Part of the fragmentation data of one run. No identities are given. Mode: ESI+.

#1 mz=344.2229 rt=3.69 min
283.0229 / 999
344.2214 / 833
284.0286 / 201
309.0419 / 193
281.0428 / 169
342.2063 / 161
255.0307 / 122
98.0971 / 77
255.1392 / 75
267.1022 / 59
253.0447 / 55
327.0467 / 51
310.0430 / 49
107.0494 / 46
295.0959 / 46
181.0656 / 45
297.0397 / 43
282.0494 / 43
151.0768 / 42
225.0965 / 41
121.0633 / 39
119.0874 / 39
137.0630 / 39
309.1047 / 39
209.0613 / 38
239.1065 / 38
326.2162 / 38
175.0709 / 37
123.0405 / 36
133.1003 / 36
259.1393 / 35
185.1019 / 35
203.1078 / 35
256.0348 / 34
249.0874 / 33
179.0718 / 32

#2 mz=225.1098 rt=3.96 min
157.0643 / 999
128.0623 / 229
185.0583 / 177
139.0533 / 144
131.0491 / 102
155.0589 / 89
115.0510 / 71
129.0692 / 69
171.0424 / 56
168.0569 / 49
103.0522 / 46
173.0602 / 46
184.0509 / 46
105.0676 / 35
149.0956 / 34

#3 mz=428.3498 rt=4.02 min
428.3481 / 999
369.3113 / 176
251.0601 / 126
199.1810 / 125
114.0905 / 125
140.1422 / 101
259.0844 / 63
200.1863 / 57
233.0418 / 48
269.0700 / 48
370.3180 / 47
216.2078 / 45
86.0955 / 40
277.0969 / 40
109.1033 / 40
133.0633 / 39
231.0619 / 39
241.0766 / 38
212.1707 / 35
157.1634 / 32
315.2631 / 30
177.0194 / 30
257.0558 / 29
295.0631 / 29
280.2239 / 28
121.0622 / 26
243.0899 / 26
226.1126 / 26
239.1412 / 25
351.0207 / 25

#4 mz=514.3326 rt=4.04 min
514.3298 / 999
297.2559 / 581
455.2920 / 231
298.2574 / 96
456.2951 / 83
437.2903 / 80
114.0892 / 49
496.3725 / 46
499.3034 / 46
368.3309 / 44
354.1515 / 38
511.2816 / 36
498.3051 / 34
202.1096 / 33
177.0896 / 31
259.1008 / 30
181.0836 / 29
401.2493 / 29
137.0585 / 28
385.2878 / 27
384.2706 / 27
248.1667 / 27
159.1156 / 26
237.1178 / 26
231.0658 / 26
89.0610 / 26
495.3912 / 25
119.0875 / 25
269.0686 / 25
144.0800 / 24
341.1529 / 24
295.0527 / 24
369.3172 / 24
200.1268 / 23
339.2442 / 23
497.2948 / 23

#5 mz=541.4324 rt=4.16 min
541.4337 / 999
396.3600 / 131
285.2179 / 110
200.1302 / 100
231.0658 / 73
397.3525 / 72
140.1419 / 68
539.2885 / 54
133.0653 / 48
302.2492 / 41
538.3193 / 39
159.1185 / 36
131.0886 / 36
232.0670 / 32
359.0744 / 32
403.1038 / 30
217.1200 / 27
174.1377 / 23
269.0823 / 22
398.3420 / 22

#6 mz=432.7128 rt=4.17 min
148.1125 / 999
149.1147 / 165
279.1117 / 132
133.0883 / 89
325.1171 / 88
121.0643 / 75
353.1116 / 38
105.0707 / 34
191.9947 / 34
280.1017 / 33
187.1144 / 31

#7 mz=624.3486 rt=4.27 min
622.0296 / 999
540.0075 / 116
624.3506 / 79
477.9896 / 55
558.0170 / 36
580.3398 / 36
475.9937 / 33

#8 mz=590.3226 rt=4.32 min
148.1124 / 999
299.1769 / 627
570.3606 / 199
552.3488 / 162
587.3832 / 157
300.1822 / 148
553.3521 / 117
149.1158 / 109
588.3918 / 75
345.1797 / 66
534.3342 / 63
516.3235 / 58
571.3680 / 56
569.3699 / 55
470.2712 / 54
133.0893 / 47
467.2487 / 39
423.2579 / 37

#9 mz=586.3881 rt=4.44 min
586.3894 / 999
583.3299 / 479
584.3298 / 326
224.1082 / 161
568.3746 / 151
570.3671 / 87
509.3435 / 82
309.1975 / 79
148.1131 / 68
236.1096 / 62
225.1143 / 61
555.3306 / 60
131.0492 / 57
237.1071 / 53
249.1146 / 52
250.1174 / 52
487.1432 / 52
279.1541 / 49
133.0653 / 47
308.1857 / 46
497.2725 / 46
317.1326 / 45
527.3040 / 45
569.3591 / 45
329.1333 / 45
384.1785 / 43
146.0600 / 42
287.0971 / 42
123.0400 / 39
556.3424 / 39
527.3523 / 38
392.1974 / 38
225.0683 / 37
508.3600 / 37
112.0728 / 37
181.0805 / 37

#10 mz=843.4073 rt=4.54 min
148.1121 / 999
843.4020 / 123
149.1155 / 70
133.0895 / 53

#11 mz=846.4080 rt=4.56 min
148.1122 / 999
846.4090 / 242
149.1148 / 143
133.0893 / 34

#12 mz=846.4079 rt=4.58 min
148.1121 / 999
846.4053 / 219
149.1161 / 97

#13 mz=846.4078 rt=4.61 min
148.1122 / 999
846.4067 / 206
149.1154 / 108

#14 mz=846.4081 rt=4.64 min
148.1119 / 999
846.4074 / 218
149.1152 / 104

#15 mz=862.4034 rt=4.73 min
148.1123 / 999
192.1013 / 305
862.4046 / 235
149.1160 / 92
193.1039 / 44

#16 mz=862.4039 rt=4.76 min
148.1124 / 999
862.3984 / 276
192.1011 / 274
149.1172 / 136
133.0925 / 47
527.3287 / 43
801.3445 / 32
507.1843 / 32
525.2717 / 31

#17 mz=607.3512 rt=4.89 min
607.3506 / 999
564.3456 / 148
590.3271 / 122
591.3273 / 57
565.3492 / 55
197.0757 / 18
168.1015 / 14
123.0423 / 12
447.1741 / 11
185.0600 / 11
549.2804 / 10
307.0606 / 10
547.2436 / 10
109.0642 / 9

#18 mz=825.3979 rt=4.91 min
148.1121 / 999
825.3974 / 214
149.1154 / 102

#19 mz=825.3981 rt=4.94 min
148.1122 / 999
825.3962 / 184
149.1153 / 117

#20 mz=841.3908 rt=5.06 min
148.1123 / 999
841.3896 / 208
192.1016 / 203
149.1153 / 143
133.0903 / 43

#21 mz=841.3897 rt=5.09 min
148.1122 / 999
192.1026 / 271
841.3882 / 190
149.1154 / 62
193.1070 / 39
133.0911 / 37

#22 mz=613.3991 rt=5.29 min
560.3504 / 999
578.3610 / 796
596.3749 / 610
526.3643 / 526
561.3564 / 342
544.3704 / 302
484.3524 / 294
536.3581 / 285
579.3628 / 283
554.3622 / 267
518.3452 / 216
597.3760 / 183
598.3718 / 160
268.1680 / 154
562.3480 / 153
527.3688 / 152
613.4004 / 146
580.3702 / 132
181.1340 / 108
553.2993 / 107
525.3367 / 106
537.3526 / 98
485.3521 / 91
502.3560 / 82
278.1872 / 77
483.3246 / 77
123.0425 / 75
519.3414 / 74
353.1911 / 71
545.3804 / 69
611.5128 / 69
552.3865 / 65
594.3483 / 65
181.0852 / 63
492.3605 / 62
183.1501 / 61

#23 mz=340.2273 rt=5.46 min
340.2285 / 999
179.0947 / 177
178.0858 / 128
192.1038 / 127
206.1191 / 83
193.1077 / 67
175.1006 / 56
164.0696 / 36
160.0753 / 30
180.0969 / 29
174.0976 / 27
197.1161 / 18
315.1505 / 16
197.0811 / 14
211.0833 / 14
333.1620 / 12
93.0712 / 12
139.0384 / 11
234.1466 / 10
81.0731 / 10
190.0801 / 10
235.1305 / 9
266.0958 / 9

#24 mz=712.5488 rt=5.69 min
712.5461 / 999
454.3647 / 217
199.1830 / 118
455.3705 / 71
223.0901 / 67
472.3806 / 60
123.0412 / 53
323.1488 / 46
273.1050 / 42
395.2138 / 34

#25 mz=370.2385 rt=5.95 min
192.1022 / 999
370.2383 / 510
193.1064 / 130
177.0780 / 112

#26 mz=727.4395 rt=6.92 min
727.4349 / 999
121.0636 / 71
271.1153 / 46
197.0791 / 38
123.0424 / 35
397.1791 / 35
291.2326 / 34
267.1112 / 34
251.1285 / 33
107.0869 / 31
165.0952 / 28

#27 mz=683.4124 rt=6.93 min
683.4099 / 999
237.1038 / 36
681.4753 / 30
680.3926 / 29
123.0390 / 22
89.0611 / 21
423.2051 / 21
173.1319 / 18
681.4294 / 18

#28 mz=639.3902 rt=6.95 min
637.4037 / 999
137.0578 / 949
164.9230 / 915
517.3287 / 848
149.0954 / 806
637.3543 / 764
121.0635 / 731
596.3312 / 697
166.0910 / 663
320.1813 / 663
126.0631 / 655
123.0446 / 646
277.1099 / 646
223.0965 / 638

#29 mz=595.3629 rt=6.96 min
221.0807 / 999
133.0864 / 505
493.2938 / 487
195.0653 / 476
275.2411 / 439
573.3082 / 425
181.0816 / 402
249.0758 / 399
89.0613 / 395
295.1516 / 381
511.3059 / 366
247.2008 / 362
535.3347 / 362
235.1270 / 337
237.1053 / 333
353.1941 / 333
361.2922 / 333
593.3779 / 333
173.1310 / 326
195.1008 / 322
297.1635 / 318
408.1977 / 315
177.1087 / 300
323.1446 / 300
165.0547 / 296
557.3806 / 296
121.0666 / 289
407.2104 / 289

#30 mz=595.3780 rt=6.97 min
595.3794 / 999
593.3763 / 20
197.0845 / 15
323.1353 / 14
291.1552 / 13
311.1758 / 13
593.3172 / 12
283.1174 / 12
393.1897 / 11
511.3152 / 11
477.3188 / 11
542.2833 / 11
181.0871 / 10
421.2227 / 10
123.0424 / 10

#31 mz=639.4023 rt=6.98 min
639.4061 / 999
637.4045 / 22
133.0856 / 13
637.2958 / 12
341.1665 / 12
209.0801 / 10
507.2890 / 9
295.1573 / 9
293.2367 / 9
636.4219 / 9

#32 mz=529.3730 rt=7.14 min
247.2051 / 999
529.3803 / 646
121.0637 / 595
133.0844 / 518
527.2947 / 503
177.1096 / 496
197.0761 / 437
295.1547 / 430
89.0589 / 408
335.1859 / 353
107.0497 / 312
209.0819 / 312
273.2183 / 309
397.1875 / 309
95.0855 / 305
235.1280 / 305
315.1092 / 305
211.0958 / 298
123.1150 / 294
123.0403 / 279
347.2565 / 279

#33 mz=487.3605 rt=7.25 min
487.3616 / 999
485.3561 / 151
189.1636 / 40
211.0935 / 33
197.0777 / 31
209.0771 / 31
171.1156 / 31
163.0782 / 29
93.0694 / 24
145.0984 / 23
289.0494 / 22
201.1208 / 22
353.1939 / 21
119.0840 / 19
189.0251 / 19
207.1793 / 19
408.3328 / 18

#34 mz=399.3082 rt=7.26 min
399.3087 / 999
343.2256 / 124
197.0770 / 55
121.1008 / 50
133.1037 / 50
269.1348 / 49
121.0644 / 44
111.0822 / 43
187.1141 / 43
137.1320 / 41
181.0861 / 41
209.0785 / 40
173.1369 / 39

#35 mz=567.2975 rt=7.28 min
567.2979 / 999
565.3713 / 264
565.2462 / 33
508.2847 / 26
509.2811 / 13
494.2670 / 10

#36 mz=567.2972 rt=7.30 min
567.2978 / 999
565.3716 / 255
508.2895 / 34
565.2469 / 27
538.2576 / 10
165.0895 / 8
267.1203 / 8
549.2862 / 8

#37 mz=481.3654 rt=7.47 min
481.3658 / 999
479.3440 / 169
478.3369 / 104
179.0692 / 83
223.0935 / 75
293.1364 / 64
181.0853 / 63
209.0766 / 63
135.1173 / 62
237.1104 / 56
173.1366 / 51
193.0834 / 48
123.0401 / 48
425.2190 / 45
97.0621 / 44
171.1151 / 44
253.1289 / 44
351.1825 / 43
195.0967 / 41
295.1493 / 41
121.1002 / 41
347.2645 / 40
311.1478 / 39
407.3249 / 39
274.2015 / 38

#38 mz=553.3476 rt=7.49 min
553.3401 / 999
521.3279 / 206
451.2905 / 88
536.3442 / 85
551.2737 / 70
209.0802 / 62
551.3582 / 57
551.2419 / 56
522.3275 / 52
493.3037 / 51
251.1241 / 50
461.2995 / 50
441.2026 / 46
123.0439 / 46
193.0840 / 42
181.0867 / 41
93.0303 / 37
133.0861 / 35
149.0898 / 33
279.1941 / 33
509.3154 / 33
169.0455 / 31
215.1807 / 31
523.3417 / 31
187.0329 / 31

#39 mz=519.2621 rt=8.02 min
519.2606 / 999
363.1704 / 46
307.1105 / 32
449.2763 / 31
123.0407 / 27
493.2675 / 27
251.0476 / 24
182.0892 / 23
477.3392 / 23
506.2261 / 20
295.1545 / 19
419.2341 / 16
517.3824 / 16
462.2302 / 15
433.1944 / 15
267.1185 / 15
364.1694 / 14
463.2458 / 14
211.0944 / 14

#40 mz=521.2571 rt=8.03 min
521.2558 / 999
519.2606 / 483
462.2417 / 78
493.2549 / 34
449.2668 / 32
123.0414 / 24
209.0760 / 22
506.2361 / 21
494.2572 / 18
237.1092 / 17
419.2294 / 15
463.2416 / 15
518.4440 / 15

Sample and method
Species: Ceratotherium simum simum
Mass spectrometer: maXis
Preparation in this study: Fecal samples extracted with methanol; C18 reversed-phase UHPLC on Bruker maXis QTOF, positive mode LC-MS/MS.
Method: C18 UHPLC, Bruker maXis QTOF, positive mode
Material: feces
Extract: methanol
Project: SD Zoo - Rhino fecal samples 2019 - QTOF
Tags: rhino, transition, fecal metabolome
